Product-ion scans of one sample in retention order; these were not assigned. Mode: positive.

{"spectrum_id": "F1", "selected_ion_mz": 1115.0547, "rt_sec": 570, "mz": [77.940, 139.874, 148.990, 153.955, 169.129, 176.009, 176.016, 178.020, 194.035, 195.044, 195.101, 196.036, 197.018, 199.082, 203.022, 204.035, 415.027, 607.317, 643.584, 657.952, 813.091, 854.728, 904.417, 912.479, 921.997, 923.043, 954.243, 985.437], "intensity": [10, 16, 12, 12, 10, 17, 11, 10, 100, 25, 11, 36, 16, 10, 10, 11, 10, 9, 12, 9, 14, 12, 12, 11, 9, 9, 9, 14]}

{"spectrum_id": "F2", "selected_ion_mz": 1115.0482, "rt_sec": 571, "mz": [77.071, 125.108, 130.963, 176.025, 178.023, 187.049, 193.918, 194.035, 195.036, 196.035, 198.042, 202.020, 259.066, 261.243, 550.783, 736.682, 746.410, 836.008, 855.072, 874.873, 906.939, 914.934, 922.004, 936.193, 937.472, 943.600, 1031.408, 1031.913], "intensity": [12, 8, 10, 10, 8, 10, 6, 100, 11, 22, 6, 12, 10, 11, 7, 11, 8, 13, 13, 15, 6, 7, 9, 8, 9, 12, 9, 8]}

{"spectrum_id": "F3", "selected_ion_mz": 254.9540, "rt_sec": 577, "mz": [71.878, 97.995, 117.069, 133.915, 144.892, 149.920, 156.976, 165.905, 165.971, 167.083, 168.932, 169.925, 176.935, 178.921, 181.937, 182.918, 183.913, 185.930, 192.875, 192.927, 193.916, 196.017, 197.127, 198.925, 213.924], "intensity": [29, 48, 68, 40, 34, 42, 36, 51, 15, 43, 61, 40, 40, 100, 41, 43, 42, 59, 39, 45, 49, 39, 29, 36, 50]}

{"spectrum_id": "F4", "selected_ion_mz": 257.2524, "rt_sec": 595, "mz": [70.977, 81.948, 117.099, 133.915, 140.973, 152.060, 155.974, 161.959, 168.922, 177.916, 183.911, 195.913, 204.949, 208.923, 213.923, 236.953], "intensity": [39, 34, 21, 33, 17, 22, 23, 40, 40, 21, 100, 30, 14, 29, 35, 28]}

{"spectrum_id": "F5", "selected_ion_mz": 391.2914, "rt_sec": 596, "mz": [95.114, 121.028, 149.023, 150.027, 151.033, 153.021, 167.036, 196.931, 225.896, 247.834, 249.866, 258.896, 267.836, 281.815, 286.852, 298.861, 310.158, 324.255, 327.157, 330.043], "intensity": [37, 10, 100, 26, 31, 33, 20, 23, 27, 23, 16, 43, 13, 15, 26, 41, 28, 13, 21, 27]}

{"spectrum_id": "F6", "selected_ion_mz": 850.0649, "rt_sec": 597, "mz": [248.907, 288.875, 329.996, 341.399, 359.958, 376.868, 443.232, 460.997, 529.749, 533.296, 564.908, 564.988, 583.651, 621.679, 623.283, 625.436, 625.720, 649.627, 675.967, 740.793, 745.084, 755.688, 794.084, 808.011, 809.022], "intensity": [25, 45, 36, 34, 25, 33, 24, 7, 26, 34, 17, 28, 34, 19, 25, 10, 19, 23, 35, 15, 30, 26, 25, 100, 26]}

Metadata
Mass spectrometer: maXis
Extract: methanol
Dose: 10 µM
Run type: standard
Title: NIH Pharmacologically Active Library
